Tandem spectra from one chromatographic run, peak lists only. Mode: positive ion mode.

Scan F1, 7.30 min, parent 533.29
strong (>30%): 533.29 175.14
medium (5-30%): 345.22 311.17 285.20 157.13 129.17 118.14 84.17
weak (<5%): 246.16

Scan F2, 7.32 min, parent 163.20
strong (>30%): 163.20 107.16
medium (5-30%): 121.17 105.15 95.17 93.15 91.14 81.16 79.15
weak (<5%): 135.18 67.16

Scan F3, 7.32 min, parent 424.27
strong (>30%): 424.27
medium (5-30%): 422.25 392.25 316.21 284.19 256.20 242.15
weak (<5%): 210.14 186.14 174.14 134.12

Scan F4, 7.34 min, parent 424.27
strong (>30%): 424.27
medium (5-30%): 392.24 316.21 284.19 256.20 242.15 210.14
weak (<5%): 422.25 350.20 260.19 244.20 186.14 174.14 146.12 120.11 94.11 80.14

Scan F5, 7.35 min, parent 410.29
strong (>30%): 393.27 361.24 333.25 110.14
medium (5-30%): 334.25 326.23 319.20 291.21 235.16 195.13
weak (<5%): 410.29 221.14 95.12

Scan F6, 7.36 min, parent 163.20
strong (>30%): 163.20 107.16
medium (5-30%): 135.18 121.17 105.15 95.17 93.16 91.14 81.16
weak (<5%): 67.16

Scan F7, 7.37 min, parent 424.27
strong (>30%): 424.27
medium (5-30%): 392.25 316.21 284.19 274.17 256.20 242.15 214.16 210.14
weak (<5%): 350.21 288.22 246.18 196.15 186.14 174.14 172.16 158.15 144.14 134.12 130.13 118.16 95.17 80.14

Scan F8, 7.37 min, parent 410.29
strong (>30%): 393.27 361.24 333.25 110.14
medium (5-30%): 334.25 326.23 319.20 291.21 235.16 195.14
weak (<5%): 410.29 249.17 221.14 209.15 94.11

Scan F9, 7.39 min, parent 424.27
strong (>30%): 424.27 316.21
medium (5-30%): 392.25 284.19 256.20 242.15 210.14
weak (<5%): 350.20 300.22 274.17 266.18 260.19 246.18 228.21 200.15 186.14 174.14 172.16 158.15 146.12 134.12 130.13 118.14 106.14 95.17 94.11 92.13 80.14

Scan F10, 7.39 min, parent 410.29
strong (>30%): 393.26 361.24 333.25 110.14
medium (5-30%): 334.25 326.23 319.20 291.21 209.15 195.14
weak (<5%): 410.29 235.16

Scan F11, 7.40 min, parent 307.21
strong (>30%): 275.19 257.18 135.11 109.14 91.14
medium (5-30%): 307.21 305.19 247.20 201.21 193.13 175.13 159.17 149.12 145.16 131.15 121.17 119.16 105.15

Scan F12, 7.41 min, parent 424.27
strong (>30%): 424.27
medium (5-30%): 392.24 316.21 284.19 256.20 242.15 210.14
weak (<5%): 350.20 290.15 274.17 260.19 246.18 243.15 224.18 214.16 196.15 186.14 179.13 174.14 158.15 147.12 144.14 134.12 130.13 120.12 94.11 92.14 81.16

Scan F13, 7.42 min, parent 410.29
strong (>30%): 393.26 361.24 333.25 110.14
medium (5-30%): 334.25 319.20 291.21 195.14
weak (<5%): 410.29 235.16 210.12 94.11

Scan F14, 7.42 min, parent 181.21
strong (>30%): 163.20
medium (5-30%): 121.17 107.16 95.17 81.16
weak (<5%): 67.16

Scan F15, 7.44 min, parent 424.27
strong (>30%): 424.27
medium (5-30%): 392.24 316.21 284.19 256.20 242.15 210.14
weak (<5%): 350.20 288.22 260.19 224.18 186.14 174.14 170.15 147.11 144.14 130.13 120.12 118.16 109.15 106.14 94.11 92.14 80.14

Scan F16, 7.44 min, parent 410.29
strong (>30%): 393.26 361.24 333.25 110.14
medium (5-30%): 334.25 326.23 319.20 291.21 209.15 195.13
weak (<5%): 410.29 235.16 221.14 94.11

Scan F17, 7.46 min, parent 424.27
strong (>30%): 424.27 316.21
medium (5-30%): 392.24 284.19 274.17 256.20 242.15 210.14 186.14
weak (<5%): 350.20 288.22 260.19 238.19 224.14 215.17 174.14 170.15 158.15 147.11 144.14 132.15 130.13 119.16 118.14 106.14 94.11 92.14 80.14

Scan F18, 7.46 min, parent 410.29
strong (>30%): 393.26 361.24 333.25 110.14
medium (5-30%): 349.24 334.25 326.23 319.20 291.21 195.13
weak (<5%): 410.29 351.22 249.17 235.16 221.14 209.15 94.11

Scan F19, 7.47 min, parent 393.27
strong (>30%): 393.26 361.24 333.25 110.14
medium (5-30%): 326.23 319.20 291.21 235.16 209.15 195.14
weak (<5%): 94.11

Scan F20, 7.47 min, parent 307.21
strong (>30%): 275.19 273.18 257.18 135.11 109.14
medium (5-30%): 307.21 305.19 247.20 201.21 179.12 173.18 167.12 159.17 149.12 145.16 143.15 131.15 119.16 105.15 93.15 79.15

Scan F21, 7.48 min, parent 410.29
strong (>30%): 393.27 361.24 333.25 110.14
medium (5-30%): 349.24 334.25 326.23 319.20 291.21 235.16 209.15 195.14
weak (<5%): 410.29 351.22 249.17 221.14 196.14 95.12 94.11

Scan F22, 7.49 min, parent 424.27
strong (>30%): 424.27
medium (5-30%): 392.25 316.21 284.19 242.15 210.14
weak (<5%): 350.20 288.22 260.20 256.20 186.14 174.14 172.13 158.15 146.12 130.13 118.16 92.14 80.14

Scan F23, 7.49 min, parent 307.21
strong (>30%): 307.21 275.19 273.17 257.18 135.11 109.14
medium (5-30%): 305.19 247.20 201.21 187.16 175.12 159.17 153.11 149.12 145.16 143.15 131.15 129.14 119.16 105.15 93.15 79.15

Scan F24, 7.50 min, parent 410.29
strong (>30%): 393.27 361.24 333.25 110.14
medium (5-30%): 334.25 326.23 319.20 291.21 209.15 195.14
weak (<5%): 410.29 249.17 235.16 221.14 183.14 94.11

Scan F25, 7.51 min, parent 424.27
strong (>30%): 424.27
medium (5-30%): 392.25 316.21 284.19 256.20 242.15 210.14 179.13
weak (<5%): 350.20 130.13 118.16 92.13

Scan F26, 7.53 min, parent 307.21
strong (>30%): 307.21 275.19 273.17 257.18 135.11 109.14 91.14
medium (5-30%): 305.20 291.18 247.20 229.19 201.21 199.19 181.13 175.12 167.12 161.15 159.17 153.11 149.12 145.16 143.15 131.15 123.15 119.16 105.15 79.15
weak (<5%): 217.19

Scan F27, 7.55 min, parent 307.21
strong (>30%): 275.19 257.18 135.11 119.16 109.14 105.15 93.15 91.14
medium (5-30%): 307.21 305.20 273.18 247.20 229.19 207.14 201.21 175.12 173.15 159.17 149.12 147.14 145.16 131.15 129.14 123.15 121.17 117.14 95.17 79.15

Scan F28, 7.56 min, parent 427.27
strong (>30%): 427.27
medium (5-30%): 395.24 367.25 353.20 179.13 120.11
weak (<5%): 325.21 92.13

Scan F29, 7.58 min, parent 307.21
strong (>30%): 275.19 257.18 201.21 135.11 131.15 119.16 109.14 105.15 93.15 91.14
medium (5-30%): 307.21 305.19 289.20 273.17 247.20 229.19 207.14 175.12 159.17 149.12 147.14 145.16 133.13 129.14 121.17 117.14 95.17 79.15

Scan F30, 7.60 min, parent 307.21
strong (>30%): 275.19 135.11 109.14
medium (5-30%): 307.21 305.20 273.18 257.18 247.20 229.19 207.14 201.21 179.12 159.17 151.13 149.12 147.14 145.16 143.15 133.13 131.15 129.14 123.15 121.13 119.16 117.14 105.15 95.17 91.14

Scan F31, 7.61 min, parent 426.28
strong (>30%): 426.28
medium (5-30%): 408.27 394.26 376.25 318.23 300.22 286.21 246.22 244.17 230.23 226.16 188.19 80.14
weak (<5%): 424.27 352.22 258.22 256.20 210.14 198.17 179.13 174.14 147.12 146.12 134.16 120.15 119.16 94.15 92.14

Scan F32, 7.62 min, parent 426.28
strong (>30%): 426.28
medium (5-30%): 408.28 394.26 376.25 318.23 300.22 286.20 246.22 244.17 230.23 226.16 188.19 174.14 80.14
weak (<5%): 276.19 268.20 258.22 256.20 228.21 216.18 210.14 206.20 198.17 179.13 147.12 146.12 120.15 94.15

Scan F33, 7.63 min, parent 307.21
strong (>30%): 275.19 247.20 135.11 109.14
medium (5-30%): 307.21 293.20 273.18 257.18 229.19 201.21 179.12 159.17 151.13 149.12 145.16 136.11 131.15 123.15 121.14 119.16 117.14 105.15 95.17 93.15 81.16
weak (<5%): 219.21 161.15 97.18

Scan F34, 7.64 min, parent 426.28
strong (>30%): 426.28
medium (5-30%): 408.28 394.26 376.25 318.23 300.22 286.21 246.22 244.17 230.23 226.16 188.19 174.14 80.14
weak (<5%): 276.19 268.20 258.22 256.20 228.21 216.18 210.14 206.19 198.17 179.13 147.11 146.12 120.15 106.14

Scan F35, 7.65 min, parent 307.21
strong (>30%): 275.19 247.20 135.11 109.14
medium (5-30%): 307.21 305.20 273.18 257.18 229.20 201.21 179.12 159.17 151.13 149.12 147.14 145.16 136.11 131.15 129.14 123.15 121.14 117.14 105.15 95.17 91.14 79.15
weak (<5%): 291.22 143.15

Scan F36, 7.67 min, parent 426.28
strong (>30%): 426.28
medium (5-30%): 408.27 394.26 376.25 318.23 300.22 286.20 246.22 244.17 230.23 226.16 188.19 174.14 80.14
weak (<5%): 276.19 268.20 258.21 256.20 228.21 216.18 210.14 206.19 198.17 179.13 147.11 146.12 120.15 106.14

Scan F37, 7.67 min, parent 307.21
strong (>30%): 307.21 275.19 273.18 247.20 135.11 121.14 109.14 105.15 91.14
medium (5-30%): 305.20 291.22 257.18 219.21 205.20 201.21 175.20 169.14 159.17 157.16 149.12 145.16 143.15 131.15 129.14 79.15
weak (<5%): 151.13

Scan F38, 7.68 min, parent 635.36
strong (>30%): 331.21 329.19 327.18
weak (<5%): 426.28

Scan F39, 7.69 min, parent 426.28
strong (>30%): 426.28
medium (5-30%): 408.27 394.26 376.25 318.23 300.22 286.21 246.22 244.17 230.23 226.16 188.19 80.14
weak (<5%): 276.19 268.20 258.22 256.20 248.23 228.21 210.14 206.19 198.17 179.13 174.14 147.12 146.12 120.15 94.15

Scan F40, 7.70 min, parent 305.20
strong (>30%): 275.19 273.18 135.11
medium (5-30%): 305.20 291.18 255.17 217.20 199.19 175.12 161.15 159.17 157.16 145.16 133.13 129.14 121.17 119.16 109.14 105.15 95.17 91.14 79.15

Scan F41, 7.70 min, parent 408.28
strong (>30%): 408.27 95.14
medium (5-30%): 314.23 230.23
weak (<5%): 293.21

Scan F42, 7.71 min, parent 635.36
strong (>30%): 331.21 329.19 327.18
weak (<5%): 230.23

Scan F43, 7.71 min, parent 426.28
strong (>30%): 426.28
medium (5-30%): 408.27 394.26 376.25 318.23 300.22 286.20 246.22 244.17 230.23 226.16 188.19 80.14
weak (<5%): 276.19 268.20 258.22 256.20 248.23 228.21 210.14 206.20 198.17 179.13 174.14 147.12 146.12 120.15 95.17

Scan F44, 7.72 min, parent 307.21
strong (>30%): 307.21 275.19 273.18 247.20 135.11 121.13 109.14 105.15 91.14
medium (5-30%): 305.20 291.22 259.20 231.21 205.20 199.19 179.12 175.20 173.18 159.17 157.16 151.13 149.12 145.16 143.15 131.15 123.15 95.17 93.15

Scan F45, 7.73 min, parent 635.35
strong (>30%): 331.21 329.19 327.18
weak (<5%): 635.41

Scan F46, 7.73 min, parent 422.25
strong (>30%): 422.25
medium (5-30%): 390.23 195.13 95.14
weak (<5%): 237.12 176.12 68.15

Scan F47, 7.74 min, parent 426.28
strong (>30%): 426.28 318.23
medium (5-30%): 408.27 394.26 376.25 300.22 286.20 246.22 244.17 230.23 226.16 188.19 174.14 80.14
weak (<5%): 276.19 268.20 258.21 256.20 228.21 216.18 210.14 206.19 198.17 179.13 147.11 146.12 120.15 106.14

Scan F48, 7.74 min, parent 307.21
strong (>30%): 307.21 291.22 275.19 273.18 135.11 121.13 109.14 105.15 91.14
medium (5-30%): 305.20 257.18 247.20 231.21 205.20 199.19 175.20 171.17 159.17 151.13 149.12 145.16 143.15 136.11 131.15 123.15 95.17 93.15 79.15

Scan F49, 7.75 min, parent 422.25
strong (>30%): 422.25
medium (5-30%): 405.23 390.23 348.19 195.14 95.14
weak (<5%): 320.20 298.20 237.12 176.12 156.12 80.14

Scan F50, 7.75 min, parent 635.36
strong (>30%): 331.21 329.19 327.18
weak (<5%): 635.41

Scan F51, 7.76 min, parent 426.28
strong (>30%): 426.28 318.23
medium (5-30%): 408.27 394.26 376.25 300.22 286.20 246.22 244.17 230.23 226.16 188.19 174.14 80.14
weak (<5%): 276.19 268.20 258.22 256.20 248.23 228.21 210.14 206.19 198.17 179.13 147.12 146.12 120.15 94.15

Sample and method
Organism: Streptomyces sp.
Medium: R5A
Strain: SCSIO 001680 (strain 63)
Time: 12 days
Material: culture supernatant and cell pellet extract
Method: positive mode LC-MS/MS
Title: Streptomyces sp. SCSIO 001680 associated with nudibranch
